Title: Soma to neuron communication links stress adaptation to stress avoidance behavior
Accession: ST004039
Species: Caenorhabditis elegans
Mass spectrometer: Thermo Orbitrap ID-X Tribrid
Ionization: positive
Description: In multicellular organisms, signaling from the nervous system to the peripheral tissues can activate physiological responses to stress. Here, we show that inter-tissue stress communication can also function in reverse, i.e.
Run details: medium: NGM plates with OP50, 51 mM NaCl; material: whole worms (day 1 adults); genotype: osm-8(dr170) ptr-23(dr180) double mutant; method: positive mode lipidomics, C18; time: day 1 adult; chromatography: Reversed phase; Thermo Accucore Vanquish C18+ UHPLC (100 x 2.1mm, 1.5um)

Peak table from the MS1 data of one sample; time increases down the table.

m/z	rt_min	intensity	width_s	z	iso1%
405.445	11.78	2.7e5	9	1	31
786.090	11.78	1.4e5	6	-	-
1366.146	11.80	1.3e6	8	1	90
441.466	11.80	5.2e5	9	1	39
656.582	11.80	4.4e5	11	1	60
732.554	11.80	3.8e5	12	1	56
867.641	11.80	2.4e5	14	-	-
1421.117	11.80	1.7e5	9	1	71
764.604	11.83	3.7e5	11	2	114
1499.175	11.83	3.0e5	11	-	-
791.568	11.83	1.9e5	12	1	41
854.733	11.83	1.7e5	11	1	85
792.090	11.83	1.5e5	8	2	66
754.557	11.83	1.4e5	8	-	-
753.567	11.85	8.1e5	11	1	51
830.567	11.85	6.3e5	14	1	49
751.601	11.85	4.3e5	8	-	-
840.718	11.85	3.3e5	11	1	50
1140.906	11.85	2.0e5	8	2	126
753.542	11.85	1.5e5	9	-	-
753.648	11.88	6.5e5	11	1	57
866.638	11.88	3.7e5	15	-	-
680.525	11.90	9.8e5	9	1	49
819.587	11.90	1.5e5	11	-	-
1469.129	11.93	2.7e5	8	1	80
630.509	11.93	2.4e5	12	1	49
582.473	11.95	2.7e5	9	1	31
728.522	11.98	1.2e6	9	1	42
738.504	11.98	1.7e5	9	1	52
807.587	11.98	1.4e5	9	-	-
678.506	12.00	1.4e6	9	1	36
1488.099	12.00	3.3e5	8	1	103
810.651	12.03	3.6e5	9	-	-
810.550	12.03	3.2e5	12	1	51
1458.053	12.03	2.4e5	9	1	88
897.705	12.03	1.5e5	11	-	-
779.627	12.03	1.3e5	9	1	64
844.582	12.05	1.1e6	12	1	50
810.561	12.05	2.0e5	12	1	57
880.653	12.08	1.0e6	12	1	55
1484.068	12.08	4.1e5	6	1	87
764.520	12.08	3.3e5	12	1	47
822.549	12.08	1.7e5	12	1	54
822.559	12.08	1.5e5	6	-	-
1476.100	12.10	2.7e5	9	1	96
1446.053	12.10	1.8e5	8	1	87
780.590	12.13	3.1e5	11	1	59
792.622	12.13	2.7e5	8	1	43
524.504	12.13	1.9e5	9	-	-
766.538	12.16	4.0e5	9	1	51
731.606	12.16	2.8e5	9	1	42
756.551	12.16	2.8e5	12	1	68
880.618	12.16	1.5e5	8	-	-
388.269	12.18	2.1e5	15	-	-
332.243	12.18	1.4e5	18	-	-
318.227	12.18	1.4e5	15	-	-
436.342	12.21	6.8e5	11	1	32
364.233	12.21	4.1e5	12	1	15
406.243	12.21	3.9e5	17	1	22
350.217	12.21	3.6e5	15	-	-
390.249	12.21	3.3e5	24	1	22
334.222	12.21	3.2e5	14	-	-
448.290	12.21	3.1e5	12	1	26
408.259	12.21	3.0e5	14	1	20
404.264	12.21	3.0e5	12	1	24
413.266	12.21	2.5e5	14	1	30
464.285	12.21	2.4e5	14	-	-
432.295	12.21	2.2e5	14	-	-
392.264	12.21	2.2e5	14	-	-
782.569	12.21	2.1e5	9	-	-
348.238	12.21	2.1e5	14	-	-
818.567	12.21	2.0e5	9	1	49
374.254	12.21	1.8e5	23	-	-
567.911	12.21	1.7e5	8	2	52
386.254	12.21	1.6e5	15	-	-
446.311	12.21	1.5e5	23	-	-
378.249	12.21	1.4e5	15	-	-
596.540	12.21	1.4e5	6	-	-
294.191	12.21	1.4e5	11	-	-
478.389	12.21	1.4e5	15	-	-
406.280	12.21	1.4e5	11	-	-
506.332	12.21	1.3e5	14	-	-
352.233	12.23	2.6e5	9	-	-
434.275	12.23	1.8e5	14	-	-
478.301	12.23	1.8e5	14	-	-
462.306	12.23	1.8e5	17	-	-
418.280	12.23	1.7e5	17	-	-
450.306	12.23	1.6e5	11	-	-
422.275	12.23	1.4e5	15	-	-
768.551	12.26	7.2e5	9	1	46
804.623	12.26	5.0e5	8	1	41
466.462	12.26	2.4e5	8	-	-
834.601	12.28	8.3e5	9	1	45
738.504	12.28	2.0e5	9	-	-
1476.101	12.31	2.7e5	11	1	83
1488.100	12.33	1.2e6	9	1	98
772.547	12.33	1.2e6	12	-	-
772.524	12.33	3.2e5	14	1	61
785.081	12.33	2.0e5	8	-	-
772.498	12.33	1.7e5	12	-	-
783.576	12.36	6.4e5	11	2	103
773.625	12.36	6.4e5	9	-	-
1169.364	12.36	4.3e5	9	2	148
859.689	12.36	3.7e5	15	1	56
810.542	12.36	2.8e5	15	1	56
873.706	12.36	2.4e5	12	1	74
772.658	12.38	3.4e5	11	1	33
1180.858	12.38	2.1e5	8	-	-
405.445	12.38	1.4e5	9	-	-
1407.100	12.41	2.2e5	8	1	60
795.067	12.41	2.1e5	11	-	-
613.540	12.41	1.9e5	9	-	-
889.700	12.41	1.9e5	18	1	49
465.466	12.41	1.8e5	8	-	-
656.583	12.41	1.6e5	8	1	47
876.569	12.41	1.4e5	18	-	-
658.598	12.43	4.8e5	9	1	45
773.550	12.43	3.6e5	15	-	-
635.522	12.43	3.2e5	8	1	41
678.507	12.46	1.7e5	8	-	-
736.528	12.48	7.7e5	8	1	51
786.644	12.48	2.7e5	8	1	45
808.584	12.48	2.4e5	11	-	-
776.518	12.48	1.4e5	6	-	-
656.525	12.51	1.2e6	14	1	53
792.553	12.51	6.4e5	9	1	53
812.607	12.51	4.3e5	14	-	-
396.420	12.51	2.7e5	8	1	30
682.540	12.51	1.7e5	9	1	52
999.290	12.51	1.5e5	8	1	66
772.622	12.54	3.0e5	6	-	-
806.569	12.54	1.9e5	11	1	44
684.556	12.54	1.6e5	14	1	32
769.547	12.56	5.0e5	9	-	-
842.637	12.56	1.8e5	9	1	45
734.569	12.59	1.2e6	11	1	48
788.519	12.59	7.0e5	11	1	50
1000.563	12.59	2.6e5	12	1	73
1041.590	12.59	1.5e5	12	1	74
711.566	12.61	5.9e5	9	1	37
1028.594	12.61	1.9e5	14	1	97
804.692	12.61	1.5e5	8	1	42
618.509	12.64	6.6e5	9	1	47
759.634	12.64	3.4e5	9	1	56
731.606	12.64	2.5e5	11	1	56
497.529	12.64	2.4e5	8	-	-
781.616	12.64	2.0e5	8	1	46
461.508	12.64	1.8e5	8	-	-
822.559	12.66	2.1e5	8	-	-
880.653	12.69	1.6e6	9	1	57
822.640	12.71	2.5e5	8	-	-
704.522	12.74	1.3e6	9	1	39
344.243	12.74	1.5e5	34	-	-
763.632	12.76	2.5e5	9	1	42
790.535	12.76	1.8e5	9	1	57
780.553	12.79	1.3e6	9	1	56
388.269	12.82	2.5e5	35	-	-
848.616	12.82	2.1e5	11	1	69
816.622	12.82	2.0e5	11	1	55
294.191	12.82	1.4e5	32	-	-
436.254	12.84	2.7e5	41	-	-
833.605	12.84	2.6e5	9	1	60
348.238	12.84	2.6e5	32	-	-
724.527	12.84	2.2e5	9	1	52
446.275	12.84	2.1e5	32	-	-
832.582	12.87	3.9e5	11	1	42
868.653	12.87	2.6e5	9	1	57
402.248	12.87	2.0e5	40	-	-
406.280	12.87	1.8e5	32	-	-
378.248	12.87	1.5e5	31	-	-
807.586	12.87	1.4e5	9	-	-
376.233	12.89	4.2e5	37	-	-
752.520	12.89	4.1e5	11	1	54
1460.069	12.89	3.0e5	8	1	91
476.285	12.89	1.7e5	37	-	-
446.311	12.89	1.6e5	35	-	-
330.191	12.89	1.5e5	46	-	-
436.342	12.92	8.8e5	27	1	27
646.598	12.92	6.3e5	8	1	38
497.529	12.92	5.6e5	9	1	41
406.243	12.92	5.2e5	35	-	-
364.233	12.92	5.1e5	29	1	16
346.222	12.92	5.0e5	40	-	-
651.553	12.92	4.6e5	8	1	41
390.249	12.92	4.1e5	31	-	-
408.259	12.92	4.1e5	29	1	23
420.259	12.92	4.0e5	35	1	22
404.264	12.92	3.8e5	34	-	-
448.290	12.92	3.3e5	34	1	30
413.266	12.92	3.2e5	27	1	30
392.264	12.92	3.1e5	27	1	16
352.233	12.92	3.0e5	26	-	-
629.571	12.92	3.0e5	9	1	42
674.629	12.92	2.9e5	8	1	49
302.196	12.92	2.8e5	43	-	-
461.508	12.92	2.7e5	8	1	36
464.285	12.92	2.7e5	32	-	-
770.605	12.92	2.7e5	9	1	52
306.191	12.92	2.6e5	31	-	-
434.275	12.92	2.4e5	37	1	21
